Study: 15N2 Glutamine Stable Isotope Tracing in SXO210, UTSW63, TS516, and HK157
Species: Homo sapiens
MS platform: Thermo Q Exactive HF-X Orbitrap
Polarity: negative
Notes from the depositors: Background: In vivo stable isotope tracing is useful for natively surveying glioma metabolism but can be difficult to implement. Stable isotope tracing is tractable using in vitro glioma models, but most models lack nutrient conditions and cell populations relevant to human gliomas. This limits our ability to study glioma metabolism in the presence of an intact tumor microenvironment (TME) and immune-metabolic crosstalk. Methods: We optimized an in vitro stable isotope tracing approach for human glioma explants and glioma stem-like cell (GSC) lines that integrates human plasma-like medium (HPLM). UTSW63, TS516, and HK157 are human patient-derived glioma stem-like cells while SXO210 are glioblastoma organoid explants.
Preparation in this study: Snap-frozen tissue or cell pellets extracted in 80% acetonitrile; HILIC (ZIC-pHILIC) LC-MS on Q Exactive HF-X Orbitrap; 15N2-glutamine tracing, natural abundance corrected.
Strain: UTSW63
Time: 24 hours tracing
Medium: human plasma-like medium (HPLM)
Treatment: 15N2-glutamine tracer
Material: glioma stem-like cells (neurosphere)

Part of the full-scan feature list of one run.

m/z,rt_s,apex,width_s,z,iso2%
94.985,177,6.3e4,9,-,-
102.923,177,4.0e4,9,-,-
101.042,178,5.5e4,34,-,-
127.076,178,2.8e4,79,-,-
156.955,179,1.1e5,68,-,-
214.145,179,6.2e4,41,-,-
73.018,179,6.1e4,32,-,-
101.080,179,5.7e4,9,-,-
150.056,179,4.2e4,16,-,-
385.112,179,3.8e4,76,-,-
76.971,179,3.0e4,24,-,-
96.977,181,3.2e5,21,-,-
168.066,181,1.7e5,16,-,-
188.939,181,5.7e4,92,-,-
187.061,181,2.6e4,26,-,-
220.887,182,1.1e5,95,-,-
391.005,182,4.2e4,33,-,-
258.870,182,3.6e4,106,-,-
115.040,183,5.7e5,11,1,-
224.806,183,5.5e4,76,-,-
94.979,184,8.5e4,12,-,-
184.938,185,2.1e5,169,-,-
239.893,185,3.3e4,58,-,-
76.971,185,3.0e4,7,-,-
115.040,187,4.8e5,11,-,-
248.057,187,4.0e4,31,-,-
174.921,187,3.5e4,48,-,-
166.051,187,3.1e4,21,-,-
221.154,188,2.9e4,80,-,-
220.936,188,2.8e4,68,-,-
168.913,189,7.5e4,87,-,-
224.804,189,5.0e4,21,-,-
355.044,189,3.1e4,34,-,-
141.020,189,2.9e4,18,-,-
375.030,190,6.2e4,26,-,-
105.017,191,6.5e4,56,-,-
194.937,192,8.0e4,111,-,-
152.986,192,7.6e4,13,-,-
111.937,192,4.9e4,54,-,-
79.957,192,3.3e4,41,-,-
